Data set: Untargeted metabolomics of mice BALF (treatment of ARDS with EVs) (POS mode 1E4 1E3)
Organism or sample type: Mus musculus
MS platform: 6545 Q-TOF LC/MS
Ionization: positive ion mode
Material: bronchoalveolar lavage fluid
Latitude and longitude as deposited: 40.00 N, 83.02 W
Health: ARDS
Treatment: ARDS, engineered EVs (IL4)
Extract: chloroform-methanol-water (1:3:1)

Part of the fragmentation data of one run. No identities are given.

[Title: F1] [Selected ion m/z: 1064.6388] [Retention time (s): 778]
mass,height
1064.637,100
89.062,2
694.459,2
1037.558,2
1028.460,1
1055.633,1
232.131,1
873.915,1
73.065,1
974.267,1

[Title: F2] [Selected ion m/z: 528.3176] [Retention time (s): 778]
mass,height
528.316,100
133.087,3
243.148,3
345.871,3
523.323,3
287.180,3
210.118,2
517.560,2
497.395,2
316.850,2
448.938,2
477.953,2
441.276,2
523.550,2
265.163,1
375.230,1
89.060,1
87.042,1
207.785,1
512.448,1
221.137,1
73.064,1
166.092,1
522.315,1
199.125,1
461.156,1

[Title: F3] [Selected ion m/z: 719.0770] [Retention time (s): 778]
mass,height
719.079,100
689.048,2
709.154,2
644.904,2
114.078,1
419.769,1
715.987,1
387.219,1
403.074,1
633.787,1
717.015,1
703.720,1
631.018,1

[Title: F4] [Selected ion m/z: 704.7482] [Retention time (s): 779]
mass,height
704.746,100
177.111,3
254.142,2
232.131,2
702.686,2
441.265,2
694.114,2
679.264,2
360.881,2
642.119,2
314.755,1
289.162,1
133.087,1
73.027,1
419.248,1
188.105,1
700.033,1
89.061,1
349.187,1
702.796,1
702.996,1
124.083,1
703.023,1

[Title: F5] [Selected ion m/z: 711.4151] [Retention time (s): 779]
mass,height
711.421,100
89.061,2
709.194,2
708.436,2
235.791,2
584.717,2
581.681,2
696.038,2
673.166,2
87.045,2
549.683,2
155.097,1
600.488,1
221.139,1
133.084,1
265.158,1
159.101,1
617.716,1
695.701,1
670.102,1
695.376,1
459.254,1
441.273,1
276.149,1
705.711,1
527.303,1
470.930,1
364.210,1
705.404,1
314.177,1
146.094,1

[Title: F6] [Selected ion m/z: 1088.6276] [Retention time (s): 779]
mass,height
1088.626,100
1084.370,1

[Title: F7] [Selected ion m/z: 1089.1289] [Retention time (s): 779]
mass,height
1089.130,100
986.302,1
1021.043,1
231.820,1

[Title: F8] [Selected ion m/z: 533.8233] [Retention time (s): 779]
mass,height
533.827,100
221.139,4
89.061,3
177.113,3
265.167,2
243.154,2
367.893,1
133.085,1
323.860,1
455.945,1
309.193,1
279.841,1
199.124,1
368.235,1
102.069,1
401.758,1
353.219,1
210.115,1
499.969,1
463.283,1
287.181,1
124.078,1
503.320,1
500.307,1
485.303,1
397.246,1
353.718,1
494.308,1
73.064,1
463.789,1

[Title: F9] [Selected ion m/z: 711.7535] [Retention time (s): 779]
mass,height
711.762,100
265.164,4
133.086,4
89.058,2
309.190,2
73.066,2
704.265,2
199.131,2
221.139,1
514.658,1
177.112,1
117.089,1
338.860,1
242.142,1
397.233,1
662.067,1
484.279,1
507.307,1
573.351,1
178.115,1
696.756,1
124.081,1
287.176,1
320.178,1
617.375,1
254.151,1
378.224,1
485.304,1
562.339,1
168.108,1
624.985,1
661.405,1

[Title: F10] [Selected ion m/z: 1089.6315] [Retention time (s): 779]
mass,height
1089.630,100
967.658,1
1066.580,1

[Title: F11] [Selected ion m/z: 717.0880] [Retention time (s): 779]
mass,height
717.086,100
697.078,3
714.977,2
687.105,2
705.107,2
709.790,2
696.732,2
704.233,1
649.690,1
221.140,1
674.382,1
710.753,1
688.882,1
679.418,1
421.457,1
608.388,1
89.060,1
117.090,1
461.953,1
715.140,1
664.352,1
353.219,1
711.743,1
715.414,1
549.674,1
715.094,1
660.075,1

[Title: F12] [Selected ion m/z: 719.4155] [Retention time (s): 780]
mass,height
719.419,100
133.088,5
89.059,4
73.063,3
221.144,2
717.439,2
301.845,2
316.856,2
177.114,1
237.126,1
283.167,1
254.147,1
717.901,1
694.216,1

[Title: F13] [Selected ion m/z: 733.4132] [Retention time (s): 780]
mass,height
733.416,100
726.068,1
730.335,1
707.870,1
133.083,1
691.139,1

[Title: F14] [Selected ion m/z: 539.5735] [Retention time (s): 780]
mass,height
539.574,100
243.153,3
265.167,3
534.835,3
380.973,3
133.085,3
89.061,2
302.173,2
441.768,2
529.065,2
287.169,2
419.249,2
512.950,2
276.157,2
477.938,2
155.098,2
510.001,2
522.313,1
533.960,1
199.127,1
221.136,1
360.889,1
534.107,1
397.757,1
534.073,1
331.191,1
316.852,1
537.857,1

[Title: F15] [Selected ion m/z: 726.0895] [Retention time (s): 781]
mass,height
726.093,100
710.057,6
221.138,3
677.458,3
720.558,3
723.152,3
714.100,3
594.495,3
420.055,2
648.147,2
87.042,2
375.229,2
115.054,2
579.350,2
397.218,2
621.003,1
309.187,1
175.049,1
444.214,1
473.788,1
219.122,1
177.119,1
705.925,1
73.063,1
117.091,1
408.235,1
394.218,1
463.283,1

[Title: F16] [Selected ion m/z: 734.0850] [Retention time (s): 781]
mass,height
734.086,100
718.741,2
731.404,2
731.792,2
718.074,2
650.564,2
522.841,1
199.112,1
254.146,1
722.075,1
707.752,1
731.147,1
540.825,1
327.193,1

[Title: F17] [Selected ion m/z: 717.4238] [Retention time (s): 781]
mass,height
717.427,100
691.168,2
709.570,2
706.611,2
117.093,2
133.087,2
221.139,2
177.111,2
710.716,1
697.747,1
696.732,1
712.413,1
698.407,1
603.338,1
697.057,1
608.391,1
652.365,1
706.713,1
83.049,1
697.424,1
447.988,1
714.703,1
712.079,1
709.660,1
551.333,1
697.388,1
567.306,1

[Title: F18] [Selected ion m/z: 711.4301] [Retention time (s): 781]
mass,height
711.428,100
89.061,4
243.150,3
133.085,3
529.325,3
696.761,2
708.042,2
593.158,2
592.710,2
221.130,2
265.158,2
573.849,2
289.170,2
177.114,2
375.237,2
670.874,2
363.191,2
287.145,2
662.073,1
709.516,1
298.190,1
573.694,1
199.126,1
514.653,1
659.108,1
371.228,1
73.066,1
705.405,1
441.261,1
309.192,1
222.146,1
636.675,1
652.716,1
683.414,1
588.374,1
670.401,1

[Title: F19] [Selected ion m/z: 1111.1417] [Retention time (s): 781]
mass,height
1111.141,100
1026.941,1
1098.652,1
1108.236,1
1109.280,1
568.629,1
1085.232,1
135.075,1

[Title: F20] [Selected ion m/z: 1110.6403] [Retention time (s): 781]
mass,height
1110.641,100
946.193,1
1059.723,1
1107.683,1
1035.539,1
1060.546,1
658.352,1
1079.382,1
1063.221,1

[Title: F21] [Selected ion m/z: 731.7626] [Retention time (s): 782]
mass,height
731.764,100
711.747,3
717.687,2
699.686,2
712.090,2
580.082,2
206.780,2
90.063,2
627.163,1
188.100,1
683.701,1
725.398,1
133.084,1
685.763,1
581.824,1
693.372,1
729.160,1
697.768,1
673.055,1
730.177,1
693.254,1
711.397,1
711.442,1

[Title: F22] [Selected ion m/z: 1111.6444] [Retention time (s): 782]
mass,height
1111.645,100
973.413,1
665.163,1
877.045,1
1063.561,1

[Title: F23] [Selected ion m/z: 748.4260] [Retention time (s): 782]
mass,height
748.426,100
742.201,1
744.445,1
739.543,1
746.244,1
715.632,1
742.350,1
675.510,1
593.854,1
605.432,1
613.864,1
210.119,1
741.094,1
477.917,1
707.204,1

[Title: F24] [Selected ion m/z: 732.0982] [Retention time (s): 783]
mass,height
732.100,100
730.439,3
720.786,3
729.394,3
710.154,2
707.238,2
730.152,2
725.596,2
717.897,2
712.417,2
243.151,2
730.388,2
711.746,2
726.260,2
730.542,2
284.144,1
671.094,1
635.049,1
726.414,1
573.320,1
716.749,1
642.618,1
548.026,1
702.677,1
177.114,1
712.067,1

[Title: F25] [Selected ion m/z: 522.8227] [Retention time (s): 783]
mass,height
522.821,100
243.155,4
243.168,3
484.788,3
265.165,3
221.138,3
455.946,2
177.112,2
441.267,2
235.816,2
155.099,2
375.234,2
331.211,2
73.066,2
364.212,2
309.187,2
297.369,2
124.083,1
324.194,1
397.910,1
199.126,1
244.147,1
287.178,1
441.766,1
471.288,1
508.112,1
427.249,1

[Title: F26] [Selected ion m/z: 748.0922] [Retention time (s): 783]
mass,height
748.093,100
681.040,2
684.064,2
745.047,2
743.877,2
740.157,2
541.822,1
89.060,1
732.060,1
631.708,1
734.184,1
543.520,1
733.420,1
200.113,1
681.623,1

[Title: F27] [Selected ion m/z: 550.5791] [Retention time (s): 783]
mass,height
550.581,100
177.111,4
287.170,3
133.088,3
265.169,3
199.127,2
491.970,2
124.082,2
513.065,2
479.775,2
477.975,2
87.045,2
545.838,1
89.061,1
471.278,1
243.149,1
239.150,1
301.844,1
369.970,1
381.232,1
545.341,1
134.091,1
287.682,1
155.096,1
331.869,1
168.107,1
408.246,1
73.030,1
548.312,1

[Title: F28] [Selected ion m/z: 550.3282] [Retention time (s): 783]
mass,height
550.329,100
545.337,3
545.587,3
545.087,3
397.248,2
221.139,2
271.174,2
375.235,2
102.069,2
535.315,2
539.824,2
177.112,1
208.120,1
286.187,1
538.065,1
276.157,1
144.077,1
199.126,1
521.955,1
534.517,1
287.181,1
272.148,1
520.661,1
477.953,1
503.199,1
87.042,1
545.848,1
507.807,1
324.206,1
265.169,1
512.795,1

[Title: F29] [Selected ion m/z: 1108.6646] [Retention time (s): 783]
mass,height
1108.661,100
1000.994,2
1106.859,2
1099.653,2
131.074,1
89.059,1
760.656,1
87.045,1
265.166,1

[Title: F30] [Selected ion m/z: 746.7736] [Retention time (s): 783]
mass,height
746.775,100
635.101,2
744.124,2
725.304,2
678.531,2
634.663,2
543.542,2
722.666,2
726.740,2
492.746,1
727.083,1
265.143,1
731.446,1
435.220,1
659.710,1
231.118,1
309.696,1

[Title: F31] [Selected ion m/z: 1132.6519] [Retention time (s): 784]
mass,height
1132.653,100
1129.801,2
1126.974,1
1126.678,1
820.474,1
1129.703,1
1124.096,1
1104.280,1
1112.599,1
1131.048,1

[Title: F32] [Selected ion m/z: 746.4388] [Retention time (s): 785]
mass,height
746.440,100
726.070,2
736.471,2
657.667,2
73.064,2
742.400,1
664.530,1
741.451,1
700.571,1
166.091,1
743.237,1
644.029,1
636.677,1
370.245,1
473.005,1
311.198,1
89.064,1
714.344,1
708.068,1
726.755,1
740.772,1
724.767,1

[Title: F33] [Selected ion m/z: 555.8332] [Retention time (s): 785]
mass,height
555.838,100
89.061,5
243.154,4
221.144,3
177.115,3
133.084,3
323.869,2
529.324,2
199.125,2
550.828,2
456.275,1
441.273,1
298.171,1
540.116,1
419.258,1
265.171,1
124.083,1
279.843,1
87.042,1
265.828,1
309.867,1
318.195,1
287.177,1
543.786,1
322.173,1
309.191,1
397.245,1
535.785,1
523.072,1
331.712,1
522.814,1
514.984,1
442.978,1
531.568,1
342.949,1
353.217,1

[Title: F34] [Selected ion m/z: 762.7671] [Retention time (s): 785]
mass,height
762.768,100
760.732,2
758.958,2
756.439,1
757.902,1
756.734,1
742.095,1
514.960,1
761.063,1
747.381,1
527.961,1
756.097,1

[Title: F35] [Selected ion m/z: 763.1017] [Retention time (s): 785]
mass,height
763.102,100
759.299,2
759.622,2
757.212,1
760.625,1
748.920,1
747.505,1
760.173,1
761.121,1
723.904,1
751.349,1
742.085,1
695.621,1

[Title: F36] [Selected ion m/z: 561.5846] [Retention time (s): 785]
mass,height
561.585,100
133.084,3
89.061,2
199.121,2
265.166,2
391.734,2
316.868,2
556.814,1
384.755,1
463.271,1
177.113,1
232.135,1
548.346,1
479.079,1
221.137,1
536.648,1
375.233,1
537.319,1
353.868,1
492.960,1
408.233,1
549.550,1
346.204,1
495.306,1
542.374,1
414.245,1
331.204,1

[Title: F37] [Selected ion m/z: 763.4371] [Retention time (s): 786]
mass,height
763.438,100
760.817,2
667.034,2
757.367,2
758.854,2
714.767,2
760.422,1
575.594,1
748.476,1

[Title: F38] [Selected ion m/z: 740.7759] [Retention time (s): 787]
mass,height
740.776,100
117.090,4
737.917,3
737.686,3
701.565,3
536.275,3
739.046,3
737.582,3
720.341,3
706.605,3
738.572,3
573.667,3
102.070,3
133.087,2
219.117,2
243.149,2
736.549,2
697.069,2
738.015,2
639.385,2
210.116,1
651.757,1
544.297,1
89.064,1
680.406,1
265.161,1
353.218,1
726.691,1
705.930,1
737.797,1

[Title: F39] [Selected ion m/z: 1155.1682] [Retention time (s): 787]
mass,height
1155.170,100
1152.913,2
1050.245,1
1152.817,1
1153.167,1
1153.400,1
1153.222,1
1151.495,1

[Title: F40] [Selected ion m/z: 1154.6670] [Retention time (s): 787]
mass,height
1154.668,100
967.026,1
